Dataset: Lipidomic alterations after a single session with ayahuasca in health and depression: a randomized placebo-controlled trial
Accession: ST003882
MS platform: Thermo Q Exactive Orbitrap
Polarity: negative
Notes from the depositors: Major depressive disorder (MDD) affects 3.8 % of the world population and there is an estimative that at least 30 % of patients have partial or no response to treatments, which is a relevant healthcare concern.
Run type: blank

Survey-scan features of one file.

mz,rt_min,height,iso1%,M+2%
301.0778,4.75,8.1e4,-,-
297.1345,4.75,6.5e4,-,-
391.3160,4.75,6.4e4,-,-
141.0124,4.76,2.2e5,-,-
547.3118,4.76,7.0e4,-,-
403.1972,4.76,6.7e4,-,-
230.0281,4.78,8.3e4,-,-
465.2732,4.78,8.2e4,-,-
314.8734,4.78,7.5e4,-,-
448.8463,4.78,6.1e4,-,-
459.2602,4.78,6.0e4,-,-
172.1060,4.78,6.0e4,-,-
146.9720,4.79,1.5e5,-,-
248.0798,4.79,1.1e5,-,-
173.0454,4.79,7.2e4,-,-
379.2520,4.79,6.3e4,-,-
472.9168,4.80,6.9e4,-,-
141.0113,4.83,2.6e5,-,-
194.9399,4.83,7.6e4,-,-
221.0667,4.83,6.7e4,-,-
149.0095,4.83,6.5e4,-,-
231.0874,4.83,6.3e4,-,-
428.9154,4.84,6.6e4,-,-
171.0663,4.84,6.2e4,-,-
243.1601,4.85,9.1e4,-,-
298.2469,4.85,7.9e4,-,-
508.8127,4.85,6.6e4,-,-
239.0950,4.85,6.4e4,-,-
116.9286,4.85,6.2e4,-,-
188.9718,4.86,7.5e4,-,-
215.1652,4.86,7.4e4,-,-
490.8731,4.87,7.8e4,-,-
122.0248,4.87,6.0e4,-,-
141.0111,4.90,2.4e5,-,-
146.9600,4.90,1.4e5,-,-
227.1290,4.91,9.2e4,-,-
343.1761,4.91,6.8e4,-,-
390.2949,4.91,6.4e4,-,-
367.8861,4.91,6.0e4,-,-
141.0614,4.92,1.4e5,-,-
315.1811,4.92,6.6e4,-,-
413.2203,4.92,6.5e4,-,-
257.2123,4.92,6.2e4,-,-
129.0194,4.94,1.0e5,-,-
186.1136,4.94,8.1e4,-,-
291.0076,4.94,7.3e4,-,-
283.1916,4.94,6.4e4,-,-
597.2175,4.94,6.2e4,-,-
352.9487,4.95,9.4e4,-,-
111.0200,4.95,8.0e4,-,-
153.0921,4.95,6.2e4,-,-
223.0281,4.95,6.1e4,-,-
229.0446,4.95,6.0e4,-,-
140.9719,4.96,1.3e5,-,-
217.0172,4.96,1.2e5,-,-
125.0432,4.96,1.0e5,-,-
445.2438,4.96,7.7e4,-,-
157.0355,4.96,7.6e4,-,-
333.1555,4.96,7.2e4,-,-
471.2623,4.96,6.3e4,-,-
376.8912,4.97,7.1e4,-,-
146.9719,4.99,1.4e5,-,-
824.5811,4.99,8.3e4,-,-
391.3158,4.99,7.0e4,-,-
375.2024,4.99,6.7e4,-,-
290.9057,4.99,6.1e4,-,-
216.9889,5.00,1.1e5,-,-
375.2936,5.00,6.9e4,-,-
457.9986,5.01,9.7e4,-,-
215.1652,5.01,9.6e4,-,-
494.8280,5.01,7.3e4,-,-
141.0263,5.01,6.3e4,-,-
616.3255,5.01,6.1e4,-,-
866.5900,5.02,6.9e4,-,-
375.1662,5.02,6.6e4,-,-
217.0129,5.03,2.8e5,-,-
344.9990,5.03,8.9e4,-,-
156.9515,5.03,8.4e4,-,-
301.1292,5.03,7.7e4,-,-
842.5905,5.03,7.3e4,-,-
194.9280,5.03,7.2e4,-,-
399.2027,5.03,7.0e4,-,-
225.1133,5.05,7.4e4,-,-
147.0134,5.05,6.6e4,-,-
157.9942,5.05,6.5e4,-,-
171.0664,5.05,6.3e4,-,-
406.9362,5.05,6.1e4,-,-
303.1450,5.06,6.5e4,-,-
255.1605,5.06,6.4e4,-,-
297.2800,5.07,9.9e4,-,-
163.0765,5.07,6.4e4,-,-
508.8127,5.07,6.2e4,-,-
285.2072,5.07,6.1e4,-,-
122.0248,5.08,7.0e4,-,-
240.9454,5.08,6.8e4,-,-
418.9131,5.10,9.5e4,-,-
141.0113,5.11,2.7e5,-,-
216.9157,5.11,1.1e5,-,-
490.8729,5.11,7.9e4,-,-
234.9287,5.11,6.7e4,-,-
